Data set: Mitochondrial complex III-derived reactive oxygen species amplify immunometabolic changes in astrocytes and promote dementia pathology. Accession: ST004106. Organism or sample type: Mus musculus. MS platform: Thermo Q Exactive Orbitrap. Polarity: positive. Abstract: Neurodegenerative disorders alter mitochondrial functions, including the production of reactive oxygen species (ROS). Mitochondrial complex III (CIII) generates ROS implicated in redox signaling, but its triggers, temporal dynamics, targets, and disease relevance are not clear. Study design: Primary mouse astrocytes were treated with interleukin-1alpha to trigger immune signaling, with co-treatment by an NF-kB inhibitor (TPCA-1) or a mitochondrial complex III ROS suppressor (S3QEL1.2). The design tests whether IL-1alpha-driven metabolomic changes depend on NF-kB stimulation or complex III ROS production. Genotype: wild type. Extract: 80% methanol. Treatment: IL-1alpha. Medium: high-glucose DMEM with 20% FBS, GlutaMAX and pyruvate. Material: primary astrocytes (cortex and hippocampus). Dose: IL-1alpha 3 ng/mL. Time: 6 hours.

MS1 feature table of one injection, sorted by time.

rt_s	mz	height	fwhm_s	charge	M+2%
646	73.788	4.8e4	14	-	-
646	196.993	4.4e4	7	-	-
648	98.071	1.7e5	11	-	-
648	155.042	1.6e5	12	-	-
648	87.055	1.3e5	12	-	-
648	201.053	1.2e5	8	-	-
648	180.061	1.1e5	8	-	-
648	80.948	1.1e5	8	-	-
648	99.055	1.0e5	29	-	-
648	343.546	9.7e4	10	-	-
648	237.012	7.4e4	11	-	-
648	203.006	6.0e4	8	-	-
648	151.061	4.6e4	10	-	-
648	361.153	4.4e4	14	-	-
648	176.092	4.2e4	17	-	-
649	146.045	2.2e5	12	-	-
649	210.087	1.4e5	13	-	-
649	175.012	8.3e4	8	-	-
649	102.091	8.0e4	16	-	-
649	77.036	7.3e4	12	-	-
649	221.038	7.0e4	8	-	-
649	119.058	5.7e4	12	-	-
649	213.142	5.1e4	7	-	-
650	320.090	3.0e5	12	-	-
650	188.066	2.5e5	14	-	-
650	390.050	1.5e5	8	2	-
650	320.036	1.4e5	10	-	-
650	288.105	1.4e5	14	-	-
650	323.144	1.1e5	13	-	-
650	335.046	9.4e4	6	-	-
650	246.156	7.8e4	16	-	-
650	221.088	7.1e4	8	-	-
650	273.107	6.4e4	14	-	-
650	158.030	5.0e4	8	-	-
650	138.091	4.3e4	14	-	-
651	360.149	3.2e5	22	-	-
651	291.118	3.0e5	13	-	-
651	249.095	2.8e5	13	-	-
651	244.077	2.1e5	13	-	-
651	298.053	1.7e5	12	-	-
651	313.064	1.7e5	10	-	-
651	413.102	1.4e5	11	-	-
651	462.058	1.3e5	10	2	-
651	204.134	1.2e5	16	-	-
651	189.087	1.1e5	8	-	-
651	173.021	1.0e5	16	-	-
651	289.048	1.0e5	13	-	-
651	879.170	1.0e5	7	-	-
651	350.101	1.0e5	13	-	-
651	274.008	9.9e4	11	-	-
651	228.111	8.4e4	12	-	-
651	901.146	8.4e4	6	-	-
651	265.069	7.9e4	12	-	-
651	475.068	6.9e4	7	-	-
651	172.060	5.8e4	10	-	-
651	315.035	4.6e4	6	-	-
652	195.003	2.1e5	12	-	-
652	558.601	8.0e4	7	-	-
652	266.059	7.5e4	8	-	-
652	217.060	4.2e4	11	-	-
653	220.063	7.4e4	11	-	-
653	294.040	7.0e4	8	-	-
653	144.102	5.5e4	10	-	-
655	254.018	3.1e5	12	-	-
655	453.101	2.6e5	8	-	-
655	453.087	2.0e5	10	1	-
655	418.192	1.7e5	11	-	-
655	762.591	9.8e4	13	-	-
655	128.032	9.8e4	6	-	-
655	203.051	8.7e4	7	-	-
655	205.022	7.9e4	13	-	-
655	475.083	7.9e4	8	-	-
655	286.075	7.1e4	11	-	-
655	342.072	7.0e4	8	-	-
655	345.126	6.6e4	7	-	-
655	142.948	6.1e4	18	-	-
655	791.126	5.2e4	10	-	-
655	140.107	4.8e4	16	-	-
655	168.102	4.5e4	7	-	-
655	329.004	3.6e4	10	-	-
655	168.068	3.6e4	8	-	-
656	261.144	1.7e5	8	-	-
656	150.058	8.2e4	16	-	-
656	353.020	6.5e4	6	-	-
656	210.022	6.1e4	11	-	-
656	758.567	6.1e4	7	-	-
656	127.050	5.2e4	7	-	-
656	277.038	5.1e4	7	-	-
656	188.091	4.8e4	14	-	-
656	181.162	4.1e4	13	-	-
657	250.093	3.7e5	13	-	-
657	298.096	3.3e5	10	-	-
657	239.138	3.3e5	19	-	-
657	157.074	2.9e5	16	-	-
657	190.107	2.9e5	22	-	-
657	347.084	2.9e5	8	-	-
657	185.032	2.6e5	7	-	-
657	381.079	2.6e5	8	-	-
657	448.117	2.5e5	8	-	-
657	349.117	2.4e5	18	-	-
657	218.150	2.4e5	7	-	-
657	113.071	2.3e5	14	-	-
657	252.107	2.2e5	24	-	-
657	147.112	2.1e5	11	-	-
657	306.061	1.7e5	8	-	-
657	114.055	1.6e5	62	-	-
657	178.058	1.5e5	8	-	-
657	296.070	1.4e5	7	-	-
657	568.183	1.3e5	6	-	-
657	788.614	1.3e5	20	-	-
657	294.061	1.2e5	8	-	-
657	362.101	1.1e5	10	-	-
657	244.092	1.1e5	10	-	-
657	786.599	1.1e5	16	-	-
657	267.022	1.1e5	12	-	-
657	367.120	1.1e5	5	-	-
657	115.086	1.1e5	16	-	-
657	263.073	1.1e5	10	-	-
657	184.027	1.0e5	6	-	-
657	182.081	1.0e5	18	-	-
657	470.100	1.0e5	8	-	-
657	732.552	1.0e5	11	-	-
657	220.081	9.3e4	10	-	-
657	441.051	9.2e4	8	-	-
657	382.067	9.2e4	8	-	-
657	272.171	8.8e4	11	-	-
657	231.064	8.5e4	8	-	-
657	782.567	8.3e4	16	-	-
657	340.101	7.9e4	5	-	-
657	492.081	7.9e4	6	-	-
657	89.060	6.9e4	7	-	-
657	237.196	6.8e4	8	-	-
657	289.004	6.7e4	11	-	-
657	138.066	6.7e4	17	-	-
657	133.097	6.3e4	7	-	-
657	207.019	5.3e4	8	-	-
657	137.065	5.1e4	7	-	-
657	311.123	5.1e4	7	-	-
657	227.004	5.0e4	10	-	-
657	244.165	4.9e4	6	-	-
657	152.082	4.7e4	17	-	-
657	213.094	4.4e4	8	-	-
657	133.105	4.3e4	11	-	-
658	255.043	3.1e5	10	-	-
658	188.040	3.0e5	13	1	-
658	260.073	2.9e5	8	-	-
658	199.144	2.7e5	14	-	-
658	107.047	2.5e5	8	-	-
658	170.092	2.3e5	19	1	-
658	360.086	1.9e5	8	-	-
658	250.051	1.4e5	8	-	-
658	160.060	1.4e5	12	-	-
658	214.067	1.3e5	17	-	-
658	164.067	1.0e5	16	-	-
658	177.100	1.0e5	12	-	-
658	151.047	8.2e4	7	-	-
658	284.171	6.0e4	11	-	-
658	362.083	5.8e4	11	-	-
658	448.165	5.5e4	5	-	-
658	392.287	5.1e4	10	-	-
658	276.085	5.0e4	10	-	-
658	265.111	3.7e4	11	-	-
659	72.081	1.9e5	10	-	-
659	378.115	1.4e5	11	-	-
659	200.103	8.6e4	12	-	-
659	487.097	7.1e4	12	-	-
659	241.154	5.4e4	20	-	-
659	172.152	5.1e4	18	-	-
659	122.060	3.7e4	45	-	-
661	263.049	2.2e5	13	-	-
661	340.027	2.1e5	8	-	-
661	141.066	7.1e4	20	-	-
661	151.086	6.5e4	28	-	-
661	225.996	4.4e4	10	-	-
662	241.129	2.9e5	13	-	-
662	229.067	2.5e5	16	-	-
662	421.110	1.5e5	8	-	-
662	438.110	1.4e5	5	-	-
662	416.127	1.1e5	6	-	-
662	409.061	9.6e4	8	-	-
662	270.148	9.1e4	25	-	-
662	210.072	8.1e4	13	-	-
662	666.129	6.5e4	10	-	-
662	248.169	5.1e4	8	-	-
662	190.038	5.0e4	8	-	-
663	238.092	3.2e5	12	-	-
663	352.111	3.2e5	7	-	-
663	381.150	1.1e5	6	-	-
663	290.084	1.1e5	12	-	-
663	304.031	1.0e5	6	-	-
664	222.029	3.4e5	11	-	-
664	359.168	1.8e5	7	-	-
664	494.151	1.3e5	6	-	-
664	204.086	1.0e5	22	-	-
664	285.042	8.4e4	11	-	-
664	186.185	7.2e4	6	-	-
664	167.055	6.4e4	12	-	-
664	449.088	5.8e4	5	-	-
666	215.571	3.1e5	7	-	-
666	86.096	1.9e5	14	-	-
666	307.104	1.9e5	8	-	-
666	325.579	1.6e5	7	-	-
666	347.155	1.4e5	7	-	-
666	210.100	1.3e5	6	-	-
666	425.044	1.1e5	13	-	-
666	287.590	1.1e5	6	-	-
666	316.574	8.9e4	6	-	-
666	425.085	8.8e4	7	-	-
666	224.576	8.3e4	7	-	-
666	297.581	7.4e4	12	-	-
666	169.133	6.9e4	25	-	-
666	172.096	6.8e4	32	-	-
666	202.107	6.6e4	5	-	-
666	297.588	6.3e4	7	-	-
666	733.555	5.6e4	16	-	-
667	156.113	3.6e5	7	-	-
667	181.028	2.9e5	5	-	-
667	98.984	2.4e5	16	-	-
667	111.092	2.3e5	5	-	-
667	181.014	2.0e5	11	-	-
667	441.175	2.0e5	11	-	-
667	222.055	1.7e5	4	-	-
667	117.102	1.5e5	7	-	-
667	240.027	1.4e5	4	-	-
667	127.086	1.1e5	8	-	-
667	97.076	1.1e5	14	-	-
667	145.097	1.0e5	5	-	-
667	469.656	1.0e5	6	-	-
667	126.066	9.0e4	11	-	-
667	339.142	8.5e4	6	-	-
667	140.082	8.3e4	13	-	-
667	130.097	7.1e4	13	-	-
667	102.066	6.7e4	13	-	-
667	159.113	6.3e4	16	-	-
667	94.052	6.1e4	18	-	-
667	109.076	6.1e4	12	-	-
667	71.072	6.1e4	12	-	-
667	143.118	3.2e4	8	-	-
668	307.090	2.9e5	14	-	-
668	166.026	2.3e5	19	-	-
668	140.011	1.6e5	19	-	-
668	266.063	1.3e5	10	-	-
668	197.001	1.1e5	10	-	-
668	91.783	9.8e4	7	-	-
668	440.132	9.4e4	6	-	-
668	330.060	7.6e4	6	-	-
668	531.665	6.0e4	6	-	-
669	283.045	1.5e5	13	-	-
669	435.102	7.1e4	16	-	-
669	284.073	6.1e4	7	-	-
669	185.165	5.3e4	13	-	-
670	184.091	1.1e5	13	-	-
670	348.599	6.3e4	7	-	-
670	718.174	6.1e4	8	-	-
670	81.033	3.2e4	16	-	-
672	696.194	1.8e5	12	1	-
672	493.152	1.1e5	10	-	-
672	535.121	8.0e4	13	-	-
672	604.664	3.7e4	8	-	-
672	440.633	3.7e4	7	-	-
673	607.948	2.7e5	5	-	-
673	583.947	2.2e5	5	1	-
673	98.071	2.0e5	13	-	-
673	433.113	1.3e5	14	-	-
673	86.096	1.2e5	10	-	-
673	176.139	1.1e5	14	-	-
673	115.095	8.8e4	12	-	-
673	114.558	8.6e4	10	-	-
673	184.107	7.7e4	16	-	-
673	168.076	7.5e4	16	-	-
673	135.055	7.1e4	12	-	-
673	127.050	7.1e4	10	-	-
673	186.185	5.2e4	13	-	-
673	184.037	4.6e4	14	-	-
674	156.113	2.1e5	6	-	-
674	111.092	1.2e5	6	-	-
674	97.040	1.1e5	382	-	-
674	184.096	1.0e5	17	-	-
674	143.081	1.0e5	14	-	-
674	165.113	9.4e4	7	-	-
674	115.086	8.6e4	7	-	-
674	272.017	8.4e4	6	-	-
674	153.066	7.9e4	5	-	-
674	514.126	7.7e4	10	-	-
674	122.071	6.4e4	7	-	-
674	213.141	6.2e4	23	-	-
674	155.118	6.1e4	10	-	-
674	112.087	5.1e4	8	-	-
674	593.674	4.6e4	6	-	-
675	561.196	3.2e5	13	1	-
675	366.144	2.2e5	7	-	-
675	348.070	2.0e5	28	-	-
675	77.021	1.9e5	13	-	-
675	162.022	1.8e5	11	-	-
675	76.021	1.7e5	12	-	-
675	798.239	1.7e5	10	1	-
675	390.081	1.4e5	12	-	-
675	218.113	1.3e5	8	-	-
675	330.061	1.1e5	12	-	-
675	265.111	1.0e5	5	-	-
675	307.082	7.4e4	7	-	-
675	529.112	6.3e4	11	-	-
675	336.139	6.2e4	8	-	-
675	758.569	5.6e4	12	-	-
675	154.061	4.7e4	6	-	-
675	412.113	3.1e4	12	-	-
676	233.059	3.1e5	14	-	-
676	820.210	1.9e5	12	1	25
676	371.086	1.1e5	14	-	-
676	463.125	9.0e4	6	-	-
676	76.020	6.7e4	11	-	-
676	401.150	6.5e4	11	-	-
676	199.180	6.2e4	25	-	-
676	515.123	6.1e4	7	-	-
676	151.086	6.0e4	6	-	-
676	142.086	5.9e4	81	-	-
676	842.192	5.4e4	12	-	-
676	393.068	5.3e4	7	-	-
676	944.227	5.3e4	7	-	-
676	307.099	4.8e4	8	-	-
676	290.079	4.7e4	8	-	-
677	181.162	6.8e4	10	-	-
677	105.074	4.6e4	10	-	-
677	137.065	4.5e4	21	-	-
677	165.065	4.5e4	11	-	-
679	308.105	3.4e5	11	-	-
679	308.114	2.1e5	10	-	-
679	489.194	1.7e5	11	-	-
679	639.143	7.3e4	7	-	-
679	184.180	7.2e4	16	-	-
679	142.032	6.5e4	8	-	-
679	230.139	5.8e4	10	-	-
679	704.576	5.1e4	7	-	-
679	150.112	4.3e4	8	-	-
679	327.007	3.9e4	8	-	-
680	208.075	2.7e5	95	-	-
680	326.107	1.7e5	11	-	-
680	94.052	7.0e4	12	-	-
680	386.112	6.9e4	5	-	-
680	392.287	5.6e4	16	-	-
680	557.131	5.5e4	8	-	-
680	140.070	4.3e4	34	-	-
681	247.166	3.5e5	351	-	-
681	613.212	2.9e5	10	1	-
681	519.178	1.9e5	12	-	-
681	340.027	1.5e5	32	-	-
681	450.158	1.1e5	11	-	-
681	291.064	1.1e5	11	-	-
681	86.096	1.1e5	64	-	-
681	348.043	1.0e5	13	-	-
681	659.126	8.5e4	7	-	-
681	136.076	7.2e4	6	-	-
681	288.118	6.2e4	7	-	-
681	120.055	5.8e4	16	-	-
681	155.081	5.8e4	8	-	-
681	168.051	5.6e4	74	-	-
681	386.068	5.0e4	12	-	-
681	203.183	5.0e4	16	-	-
681	233.149	4.7e4	6	-	-
681	231.123	4.5e4	8	-	-
681	229.067	4.4e4	11	-	-
681	180.052	3.9e4	7	-	-
682	335.063	1.9e5	14	-	-
682	556.191	1.6e5	11	-	-
682	635.195	1.3e5	7	-	-
682	175.082	1.1e5	10	-	-
682	432.173	1.1e5	8	-	-
682	177.087	1.0e5	8	-	-
682	347.050	9.9e4	13	-	-
682	207.081	7.2e4	24	-	-
682	511.177	6.7e4	11	-	-
682	732.607	4.6e4	11	-	-
683	353.095	1.2e5	14	-	-
683	454.155	8.0e4	11	-	-
683	152.082	4.3e4	25	-	-
685	500.148	7.6e4	10	-	-
685	479.110	7.1e4	11	-	-
685	202.107	4.2e4	18	-	-
686	499.095	1.5e5	12	-	-
686	418.129	1.2e5	8	-	-
686	232.081	9.1e4	11	-	-
686	353.107	8.1e4	11	-	-
686	293.072	4.9e4	6	-	-
687	252.082	2.7e5	17	-	-
687	478.115	1.6e5	11	-	-
687	85.028	9.0e4	12	-	-
687	206.048	7.9e4	13	-	-
687	250.105	7.7e4	12	-	-
687	303.177	6.3e4	13	-	-
687	260.073	5.8e4	6	-	-
687	138.091	5.5e4	11	-	-
688	131.034	2.9e5	10	-	-
688	230.050	2.3e5	16	-	-
688	295.113	2.0e5	8	-	-
688	189.087	2.0e5	14	-	-
688	352.054	2.0e5	24	-	-
688	365.104	2.0e5	16	-	-
688	464.135	1.8e5	10	-	-
688	344.085	1.3e5	13	-	-
688	184.045	1.3e5	49	-	-
